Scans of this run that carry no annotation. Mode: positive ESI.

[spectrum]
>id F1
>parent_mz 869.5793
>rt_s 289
MZ | Height
----- | -----
177.1084 | 5
865.6264 | 21
866.6311 | 13
869.5797 | 999

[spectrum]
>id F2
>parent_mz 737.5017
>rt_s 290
MZ | Height
----- | -----
737.5018 | 999

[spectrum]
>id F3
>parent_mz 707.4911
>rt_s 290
MZ | Height
----- | -----
707.4910 | 999

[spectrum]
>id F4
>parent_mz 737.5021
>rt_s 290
MZ | Height
----- | -----
733.5500 | 7
737.5022 | 999

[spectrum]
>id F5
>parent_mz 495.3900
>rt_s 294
MZ | Height
----- | -----
85.0967 | 152
89.0557 | 882
90.0595 | 42
97.0979 | 33
99.1134 | 111
113.1290 | 85
117.0881 | 76
127.1453 | 37
133.0836 | 999
134.0861 | 64
169.1937 | 188
177.1111 | 494
178.1137 | 46
213.2210 | 132
214.2245 | 34
221.1382 | 136
239.1484 | 56
257.2482 | 226
258.2531 | 38
265.1646 | 40
283.1764 | 66
301.2743 | 150
302.2777 | 32
327.2008 | 323
328.2040 | 41
407.3353 | 36
451.3645 | 66
495.3895 | 755

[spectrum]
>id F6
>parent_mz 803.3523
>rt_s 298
MZ | Height
----- | -----
89.0554 | 15
131.0582 | 7
131.1049 | 7
133.0820 | 10
147.1007 | 6
161.1158 | 5
177.1103 | 12
205.1453 | 6
260.1422 | 5
281.0543 | 6
283.2616 | 6
299.0587 | 15
300.0636 | 11
301.0574 | 8
301.1444 | 6
385.2928 | 116
386.2924 | 9
503.3368 | 25
507.3121 | 15
547.3401 | 6
787.5851 | 6
799.3813 | 12
799.4772 | 12
799.5309 | 13
800.3887 | 11
800.4728 | 12
801.4243 | 11
803.3524 | 999

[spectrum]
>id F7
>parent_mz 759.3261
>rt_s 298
MZ | Height
----- | -----
133.0843 | 20
161.1171 | 6
177.1095 | 19
276.1526 | 5
283.0504 | 8
300.0647 | 11
301.0609 | 6
341.2674 | 13
355.2849 | 56
356.2778 | 9
423.2558 | 6
445.2324 | 70
446.2242 | 10
743.5511 | 5
755.3733 | 9
755.4639 | 13
756.3826 | 13
756.4284 | 8
756.4864 | 5
757.3916 | 7
757.4604 | 7
759.3261 | 999

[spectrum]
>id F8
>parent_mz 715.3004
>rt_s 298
MZ | Height
----- | -----
89.0566 | 7
133.0837 | 19
208.1356 | 6
221.1370 | 9
300.0643 | 9
301.0636 | 9
425.2146 | 6
655.4950 | 8
699.5273 | 12
711.4471 | 10
712.4288 | 12
713.3508 | 6
715.2993 | 999

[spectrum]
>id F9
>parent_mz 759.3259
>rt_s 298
MZ | Height
----- | -----
117.0891 | 5
129.0958 | 5
133.0835 | 35
157.1197 | 7
177.1087 | 12
221.1380 | 7
281.0536 | 8
282.0527 | 7
299.0612 | 15
299.2595 | 9
301.0617 | 10
341.2696 | 11
355.2833 | 39
356.2768 | 10
372.1159 | 8
403.2833 | 6
445.2304 | 87
446.2366 | 22
481.2713 | 6
711.4495 | 7
743.5613 | 5
755.3690 | 8
755.4556 | 11
756.3737 | 11
756.4490 | 13
757.3633 | 9
757.4591 | 11
759.3254 | 999

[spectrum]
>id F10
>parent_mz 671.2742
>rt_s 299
MZ | Height
----- | -----
89.0557 | 12
131.1039 | 6
133.0829 | 25
147.0453 | 7
147.0979 | 5
175.1355 | 5
177.1107 | 17
300.0667 | 5
301.0569 | 9
309.1877 | 5
355.2846 | 20
611.4730 | 7
655.5076 | 12
667.4162 | 6
668.3165 | 13
668.3940 | 8
668.4393 | 11
669.4047 | 7
669.4680 | 7
671.2731 | 999

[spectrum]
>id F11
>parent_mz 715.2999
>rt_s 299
MZ | Height
----- | -----
113.1318 | 9
131.0670 | 12
133.0849 | 27
145.1190 | 13
147.1043 | 11
161.1146 | 10
177.1122 | 12
221.1457 | 12
239.1568 | 10
252.1604 | 11
301.0676 | 19
329.3025 | 10
341.3033 | 12
415.2581 | 10
655.4957 | 16
693.4650 | 10
694.4714 | 10
699.4879 | 11
699.5255 | 18
700.5326 | 14
711.3759 | 9
711.4321 | 10
711.4785 | 11
712.3448 | 23
712.4293 | 22
713.3248 | 13
713.4651 | 20
715.2991 | 999

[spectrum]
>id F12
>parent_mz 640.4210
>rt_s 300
MZ | Height
----- | -----
89.0550 | 54
133.0833 | 141
145.1204 | 21
146.0773 | 97
147.0809 | 40
175.1470 | 77
177.1114 | 76
189.1626 | 313
190.1692 | 91
199.1505 | 42
217.1567 | 87
218.1615 | 32
221.1380 | 38
235.1713 | 55
371.2280 | 22
407.3332 | 83
408.3341 | 35
415.3520 | 27
459.2789 | 80
460.2824 | 22
467.3513 | 374
468.3553 | 166
469.3611 | 21
519.2836 | 26
580.3294 | 25
637.4010 | 25
638.4026 | 22
640.4209 | 999

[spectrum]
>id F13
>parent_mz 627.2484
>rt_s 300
MZ | Height
----- | -----
89.0570 | 20
117.0899 | 16
133.0829 | 31
153.0945 | 6
177.1094 | 18
193.1230 | 9
221.1366 | 14
283.0408 | 6
285.2823 | 6
287.2072 | 7
301.0597 | 7
337.1046 | 19
381.3490 | 15
427.3573 | 37
428.3661 | 7
445.3674 | 56
446.3674 | 19
463.3788 | 25
464.3952 | 13
567.4484 | 8
611.4685 | 31
624.0273 | 55
624.3775 | 15
625.0339 | 13
625.3658 | 8
625.4568 | 6
625.7032 | 8
627.2469 | 999

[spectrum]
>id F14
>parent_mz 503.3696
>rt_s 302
MZ | Height
----- | -----
87.0400 | 30
99.0765 | 29
108.0830 | 217
117.0881 | 82
137.1045 | 159
157.1211 | 21
166.1261 | 73
175.1322 | 105
195.1481 | 26
204.1541 | 57
233.1752 | 55
367.2701 | 21
501.3765 | 999

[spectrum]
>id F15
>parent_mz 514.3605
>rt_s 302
MZ | Height
----- | -----
81.0269 | 410
99.0769 | 103
101.0929 | 64
115.0729 | 84
117.0875 | 614
137.1042 | 58
157.1014 | 540
175.1316 | 324
177.1146 | 52
186.1230 | 999
206.1411 | 60
215.1454 | 303
233.1738 | 233
235.1611 | 65
244.1665 | 204
273.1842 | 92
291.2127 | 84
313.2002 | 125
331.2094 | 128
371.2383 | 55
387.2351 | 57
389.2522 | 408
390.2538 | 108
429.2824 | 54
447.2931 | 361
448.2945 | 137
503.3151 | 71
505.3358 | 270

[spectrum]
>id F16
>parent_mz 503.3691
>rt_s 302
MZ | Height
----- | -----
87.0400 | 55
99.0764 | 36
108.0827 | 318
115.0722 | 47
117.0884 | 130
137.1047 | 256
157.1209 | 49
166.1265 | 149
175.1311 | 168
195.1475 | 43
204.1538 | 72
233.1744 | 97
291.2159 | 29
309.2270 | 23
367.2708 | 28
425.3141 | 21
501.3767 | 999

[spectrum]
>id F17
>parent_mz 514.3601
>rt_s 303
MZ | Height
----- | -----
81.0270 | 354
99.0774 | 127
115.0732 | 54
117.0886 | 514
157.1015 | 642
175.1318 | 370
176.1351 | 52
177.1163 | 64
186.1231 | 999
206.1381 | 62
215.1440 | 380
233.1753 | 200
244.1661 | 219
273.1852 | 151
291.2158 | 66
313.1997 | 173
331.2102 | 194
371.2432 | 73
387.2359 | 63
389.2504 | 482
390.2548 | 84
445.2766 | 57
447.2944 | 448
448.2959 | 85
487.3282 | 56
503.3207 | 59
505.3353 | 256
506.3381 | 77

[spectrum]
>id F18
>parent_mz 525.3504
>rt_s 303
MZ | Height
----- | -----
89.0561 | 12
99.1140 | 7
117.0880 | 9
127.1443 | 5
133.0837 | 35
177.1104 | 14
186.1228 | 13
215.1463 | 9
221.1367 | 7
244.1657 | 10
273.1844 | 8
283.1755 | 6
327.2037 | 25
389.2535 | 10
447.2939 | 6
509.4044 | 11
522.3426 | 13
522.8398 | 6
523.3285 | 5
523.4226 | 22
525.3510 | 999

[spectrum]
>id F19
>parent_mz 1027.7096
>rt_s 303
MZ | Height
----- | -----
1023.7575 | 10
1027.7094 | 999

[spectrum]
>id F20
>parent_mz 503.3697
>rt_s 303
MZ | Height
----- | -----
87.0401 | 60
99.0768 | 50
101.0921 | 32
108.0829 | 443
115.0728 | 49
117.0880 | 152
137.1047 | 333
157.1212 | 62
166.1267 | 155
175.1315 | 200
195.1477 | 55
204.1537 | 122
233.1746 | 124
262.1954 | 23
291.2160 | 29
309.2263 | 26
341.3057 | 30
367.2726 | 41
489.3795 | 22
501.3762 | 999

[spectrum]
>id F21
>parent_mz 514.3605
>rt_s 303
MZ | Height
----- | -----
81.0272 | 368
99.0773 | 145
101.0925 | 69
117.0883 | 550
157.1015 | 621
175.1312 | 393
177.1187 | 100
186.1232 | 999
215.1445 | 520
233.1735 | 301
234.1758 | 53
244.1667 | 239
255.1572 | 104
273.1859 | 110
291.2175 | 96
302.2099 | 97
313.1991 | 209
331.2079 | 340
371.2415 | 133
387.2386 | 82
389.2503 | 677
390.2550 | 112
445.2790 | 69
447.2920 | 614
448.2997 | 101
503.3196 | 101
505.3331 | 368
506.3403 | 132

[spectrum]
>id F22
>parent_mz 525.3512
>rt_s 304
MZ | Height
----- | -----
89.0557 | 14
117.0850 | 7
133.0827 | 21
157.1020 | 10
177.1113 | 12
186.1214 | 17
215.1441 | 16
233.1701 | 5
244.1646 | 7
273.1849 | 6
327.1988 | 20
389.2497 | 7
447.2929 | 7
505.3350 | 6
509.4071 | 5
522.3455 | 12
522.8414 | 13
523.3467 | 6
523.4183 | 16
525.3511 | 999

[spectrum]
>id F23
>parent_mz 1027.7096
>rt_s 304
MZ | Height
----- | -----
1023.7567 | 11
1027.7094 | 999

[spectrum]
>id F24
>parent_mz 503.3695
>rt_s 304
MZ | Height
----- | -----
87.0398 | 53
99.0772 | 38
108.0826 | 307
115.0726 | 47
117.0882 | 156
137.1046 | 254
157.1211 | 49
166.1269 | 143
175.1313 | 146
195.1475 | 43
204.1543 | 62
233.1742 | 91
262.1963 | 25
309.2290 | 24
341.3052 | 38
367.2699 | 24
501.3766 | 999

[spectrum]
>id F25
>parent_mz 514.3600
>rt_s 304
MZ | Height
----- | -----
81.0266 | 399
99.0768 | 152
117.0883 | 679
137.1056 | 59
157.1012 | 650
175.1309 | 421
177.1173 | 56
186.1234 | 999
206.1389 | 72
215.1439 | 366
233.1754 | 202
244.1656 | 189
255.1549 | 92
273.1882 | 96
291.2175 | 104
313.1970 | 168
331.2094 | 249
371.2403 | 111
387.2400 | 73
389.2504 | 496
390.2567 | 107
429.2785 | 54
447.2924 | 441
448.3026 | 138
503.3194 | 68
505.3343 | 243
506.3374 | 80
511.3358 | 53

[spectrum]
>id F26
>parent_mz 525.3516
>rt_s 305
MZ | Height
----- | -----
85.0965 | 11
89.0568 | 41
99.1194 | 6
113.1311 | 8
117.0894 | 12
133.0831 | 64
177.1123 | 43
186.1261 | 18
215.1427 | 16
221.1407 | 11
225.0072 | 8
227.1268 | 7
233.1717 | 6
244.1652 | 13
273.1878 | 9
327.2011 | 45
328.2022 | 10
341.3072 | 12
389.2563 | 17
447.2885 | 11
471.3787 | 7
509.4003 | 24
510.3972 | 8
522.3437 | 13
522.8433 | 17
523.4219 | 51
523.8365 | 11
525.3504 | 999

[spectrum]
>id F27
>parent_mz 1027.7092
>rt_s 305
MZ | Height
----- | -----
529.3711 | 12
1023.7548 | 9
1024.7494 | 5
1025.6638 | 7
1027.7094 | 999

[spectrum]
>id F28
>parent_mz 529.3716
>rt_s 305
MZ | Height
----- | -----
89.0558 | 14
133.0813 | 15
177.1104 | 17
221.1360 | 6
225.0079 | 5
327.2031 | 9
509.4045 | 42
510.4063 | 19
525.3527 | 10
525.8538 | 43
526.2704 | 6
526.3575 | 58
526.4330 | 31
526.8522 | 19
527.3559 | 38
527.4424 | 17
529.3710 | 999

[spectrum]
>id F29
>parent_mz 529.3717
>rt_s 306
MZ | Height
----- | -----
89.0548 | 13
117.0872 | 11
133.0836 | 30
134.0864 | 7
163.0805 | 6
177.1118 | 15
183.2131 | 7
221.1411 | 11
227.2353 | 9
271.2626 | 9
272.2645 | 9
283.1735 | 6
315.2899 | 6
327.1975 | 17
328.1995 | 5
509.4110 | 48
510.4064 | 34
525.8500 | 37
526.3570 | 48
526.4305 | 43
526.8572 | 18
527.3505 | 21
527.4362 | 24
529.3709 | 999

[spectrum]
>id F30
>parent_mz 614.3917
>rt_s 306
MZ | Height
----- | -----
87.0738 | 27
89.0561 | 158
99.1118 | 24
103.0708 | 38
113.1290 | 35
117.0894 | 21
127.1473 | 22
133.0820 | 103
141.1611 | 25
147.0961 | 29
161.1157 | 21
177.1118 | 65
188.1076 | 38
221.1392 | 24
254.1438 | 26
285.2809 | 24
312.9551 | 18
415.2475 | 37
531.3907 | 46
575.7275 | 17
581.3836 | 18
603.3992 | 46
611.4080 | 19
611.4711 | 56
611.9065 | 41
612.3853 | 31
612.4276 | 50
614.3927 | 999

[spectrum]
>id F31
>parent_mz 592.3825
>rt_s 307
MZ | Height
----- | -----
89.0540 | 28
144.0757 | 25
177.1119 | 23
589.4278 | 999
589.9042 | 28
590.4292 | 365
592.3788 | 871

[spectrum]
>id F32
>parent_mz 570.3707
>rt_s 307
MZ | Height
----- | -----
87.0389 | 13
89.0554 | 55
113.1271 | 15
117.0867 | 24
133.0833 | 132
134.0897 | 15
144.0742 | 15
155.0962 | 19
157.0868 | 13
157.1043 | 13
166.0852 | 17
177.1121 | 68
188.1015 | 25
197.2260 | 13
221.1387 | 31
242.2518 | 12
265.1650 | 26
285.2836 | 11
371.2310 | 18
553.4315 | 19
559.3702 | 27
559.8697 | 14
567.3740 | 16
567.4523 | 18
567.8934 | 53
568.3892 | 49
568.4529 | 21
570.3661 | 999

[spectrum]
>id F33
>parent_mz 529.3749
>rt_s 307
MZ | Height
----- | -----
89.0556 | 13
99.0805 | 6
99.1134 | 6
108.0855 | 8
117.0894 | 7
133.0828 | 32
137.1059 | 6
175.1333 | 7
177.1118 | 19
181.0820 | 9
221.1484 | 6
239.1457 | 6
327.2004 | 7
509.4060 | 27
510.4181 | 10
515.3350 | 5
525.8564 | 5
526.3509 | 42
526.4258 | 28
526.8501 | 17
527.3286 | 14
527.3563 | 14
529.3719 | 999

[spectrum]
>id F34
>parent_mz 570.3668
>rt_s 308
MZ | Height
----- | -----
89.0559 | 71
111.1164 | 10
127.1452 | 13
133.0847 | 97
155.0988 | 11
166.0902 | 9
177.1108 | 56
188.0971 | 9
203.0531 | 10
210.1185 | 14
221.1383 | 29
276.1555 | 14
327.2034 | 11
333.2001 | 12
371.2332 | 14
411.3600 | 10
471.3659 | 10
537.3718 | 10
559.3775 | 24
559.8774 | 17
567.3654 | 13
567.4030 | 15
567.4382 | 13
567.7048 | 8
567.8912 | 20
568.3891 | 31
568.4376 | 12
570.3659 | 999

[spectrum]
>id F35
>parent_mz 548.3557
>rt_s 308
MZ | Height
----- | -----
89.0568 | 21
117.0873 | 15
133.0845 | 57
166.0899 | 13
177.1122 | 20
221.1387 | 13
232.1283 | 10
377.2207 | 13
537.3618 | 14
537.8619 | 14
545.4020 | 436
545.8697 | 10
546.4060 | 204
548.3547 | 999

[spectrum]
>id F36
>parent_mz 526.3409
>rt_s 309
MZ | Height
----- | -----
85.0979 | 9
89.0554 | 31
97.0969 | 6
117.0889 | 7
124.0794 | 7
133.0828 | 33
134.0889 | 6
155.0980 | 17
166.0888 | 8
168.1062 | 6
177.1110 | 42
188.1029 | 15
197.2259 | 8
210.1169 | 9
221.1399 | 14
254.1412 | 10
327.2004 | 11
417.2424 | 11
421.2426 | 6
489.3759 | 12
515.3492 | 14
515.8544 | 17
523.3376 | 11
523.4156 | 8
523.8360 | 9
523.8665 | 11
524.3646 | 15
526.3406 | 999

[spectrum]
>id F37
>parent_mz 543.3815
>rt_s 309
MZ | Height
----- | -----
81.0269 | 377
89.0547 | 97
99.0771 | 180
101.0941 | 87
117.0878 | 785
133.0833 | 169
157.1012 | 609
175.1312 | 539
186.1232 | 999
187.1276 | 109
215.1422 | 534
233.1743 | 186
244.1642 | 322
273.1934 | 194
291.2177 | 193
313.2001 | 92
331.2112 | 148
371.2400 | 135
389.2511 | 564
390.2563 | 104
447.2911 | 652
448.2979 | 138
503.3215 | 93
505.3333 | 376
506.3394 | 102
537.3669 | 87
541.3669 | 140
543.3826 | 93

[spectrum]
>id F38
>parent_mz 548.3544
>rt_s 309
MZ | Height
----- | -----
89.0547 | 32
99.0766 | 11
133.0832 | 37
144.0776 | 28
157.1065 | 11
161.1112 | 9
177.1118 | 24
179.1169 | 12
186.1233 | 11
188.1022 | 40
206.1160 | 13
210.1160 | 21
221.1376 | 18
254.1426 | 16
261.1340 | 10
276.1661 | 10
298.1709 | 18
313.1989 | 9
333.1892 | 12
448.2993 | 10
507.2634 | 12
537.3597 | 10
537.8656 | 21
540.9832 | 11
545.3997 | 379
545.8794 | 20
546.4032 | 156
548.3539 | 999

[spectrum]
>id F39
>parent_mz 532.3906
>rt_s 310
MZ | Height
----- | -----
87.0399 | 116
99.0761 | 118
101.0921 | 40
108.0824 | 623
115.0730 | 95
117.0882 | 270
133.0848 | 21
137.1048 | 433
146.1120 | 31
157.1208 | 108
166.1266 | 278
175.1317 | 360
176.1346 | 27
195.1482 | 59
204.1535 | 154
231.1594 | 22
233.1751 | 183
234.1801 | 21
262.1972 | 42
291.2185 | 55
309.2294 | 35
367.2675 | 61
425.3108 | 48
529.3723 | 999
530.3755 | 477
532.3875 | 57

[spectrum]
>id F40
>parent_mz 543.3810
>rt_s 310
MZ | Height
----- | -----
81.0271 | 321
99.0773 | 77
117.0879 | 548
118.0924 | 74
157.1012 | 367
175.1324 | 401
177.1159 | 64
186.1231 | 999
206.1401 | 87
215.1449 | 410
233.1761 | 219
244.1673 | 243
273.1858 | 85
291.2174 | 71
302.2054 | 73
313.1980 | 152
331.2101 | 206
371.2410 | 77
387.2367 | 63
389.2514 | 518
390.2539 | 115
429.2840 | 65
447.2941 | 548
448.2938 | 144
487.3213 | 66
505.3327 | 324
506.3385 | 111
541.3683 | 122

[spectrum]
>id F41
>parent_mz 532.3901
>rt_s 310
MZ | Height
----- | -----
87.0398 | 130
99.0768 | 160
101.0924 | 61
108.0827 | 999
115.0726 | 169
117.0881 | 478
118.0916 | 34
137.1046 | 815
157.1203 | 130
159.1353 | 35
166.1262 | 520
175.1317 | 570
176.1355 | 50
195.1481 | 172
204.1531 | 295
224.1703 | 45
233.1749 | 364
251.1835 | 40
262.1968 | 103
291.2161 | 79
309.2280 | 78
349.2552 | 40
367.2706 | 107
425.3101 | 95
483.3524 | 40
529.3708 | 684
530.3755 | 359
532.3887 | 44

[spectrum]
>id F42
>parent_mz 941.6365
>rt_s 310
MZ | Height
----- | -----
489.3780 | 7
937.6843 | 26
938.6876 | 10
939.6960 | 6
941.6368 | 999

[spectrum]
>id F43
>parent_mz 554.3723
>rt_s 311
MZ | Height
----- | -----
117.0894 | 7
157.1008 | 8
186.1233 | 27
215.1446 | 11
244.1643 | 6
273.1810 | 7
389.2520 | 11
447.2922 | 9
537.4364 | 8
551.3549 | 8
551.6293 | 9
554.3721 | 999

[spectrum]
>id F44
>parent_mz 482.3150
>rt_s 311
MZ | Height
----- | -----
85.0984 | 6
89.0547 | 19
90.0583 | 6
133.0827 | 42
144.0760 | 10
153.0924 | 6
155.0990 | 12
166.0897 | 7
177.1109 | 22
188.1019 | 9
197.2259 | 5
199.1251 | 7
221.1147 | 5
221.1376 | 11
232.1277 | 7
254.1436 | 11
285.2786 | 7
373.2171 | 22
471.3264 | 16
479.3067 | 9
480.3323 | 8
482.3147 | 999

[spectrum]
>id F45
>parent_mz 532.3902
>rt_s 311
MZ | Height
----- | -----
79.0606 | 52
87.0402 | 159
99.0766 | 144
101.0930 | 71
108.0829 | 999
115.0719 | 143
117.0881 | 380
118.0917 | 38
137.1045 | 684
157.1214 | 180
166.1265 | 437
173.1148 | 41
175.1319 | 513
176.1353 | 43
195.1481 | 119
204.1532 | 250
233.1750 | 321
234.1773 | 40
251.1863 | 36
262.1962 | 108
278.2112 | 86
291.2167 | 101
309.2280 | 39
367.2703 | 119
425.3094 | 75
483.3531 | 43
529.3704 | 380
530.3734 | 159

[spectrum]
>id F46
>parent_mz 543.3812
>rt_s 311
MZ | Height
----- | -----
81.0268 | 335
99.0773 | 146
101.0921 | 66
108.0832 | 52
117.0880 | 530
157.1021 | 525
175.1320 | 329
186.1228 | 999
206.1398 | 80
215.1437 | 384
233.1753 | 233
244.1652 | 281
273.1861 | 177
291.2159 | 102
302.2090 | 66
313.1976 | 129
331.2090 | 206
371.2380 | 73
389.2503 | 379
390.2586 | 81
445.2776 | 87
447.2928 | 463
448.2988 | 106
503.3237 | 55
505.3338 | 234
506.3388 | 76
541.3778 | 56
543.3856 | 59

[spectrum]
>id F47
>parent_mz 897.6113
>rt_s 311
MZ | Height
----- | -----
893.6578 | 20
894.6613 | 8
897.6108 | 999

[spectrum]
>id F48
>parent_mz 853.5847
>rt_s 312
MZ | Height
----- | -----
849.6342 | 12
850.6388 | 8
853.5848 | 999

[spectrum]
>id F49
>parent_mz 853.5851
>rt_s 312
MZ | Height
----- | -----
849.6310 | 15
850.6343 | 6
853.5850 | 999

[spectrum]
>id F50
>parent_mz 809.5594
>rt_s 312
MZ | Height
----- | -----
805.6061 | 13
806.6132 | 7
809.5593 | 999

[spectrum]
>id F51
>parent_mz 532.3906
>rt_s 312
MZ | Height
----- | -----
87.0402 | 208
99.0769 | 201
101.0919 | 104
108.0828 | 999
115.0727 | 166
117.0882 | 516
118.0903 | 46
137.1045 | 851
157.1214 | 196
166.1272 | 447
175.1317 | 580
176.1341 | 68
195.1474 | 140
204.1528 | 306
224.1681 | 62
233.1744 | 413
234.1792 | 40
262.1962 | 107
291.2165 | 80
309.2268 | 100
349.2594 | 47
367.2709 | 123
407.2953 | 45
425.3121 | 116
483.3510 | 58
529.3718 | 378
530.3753 | 213
532.3916 | 57

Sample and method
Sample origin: Homo sapiens
Acquired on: maXis
Run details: material: skin; clinical group: healthy
Project: DrugMetabolism
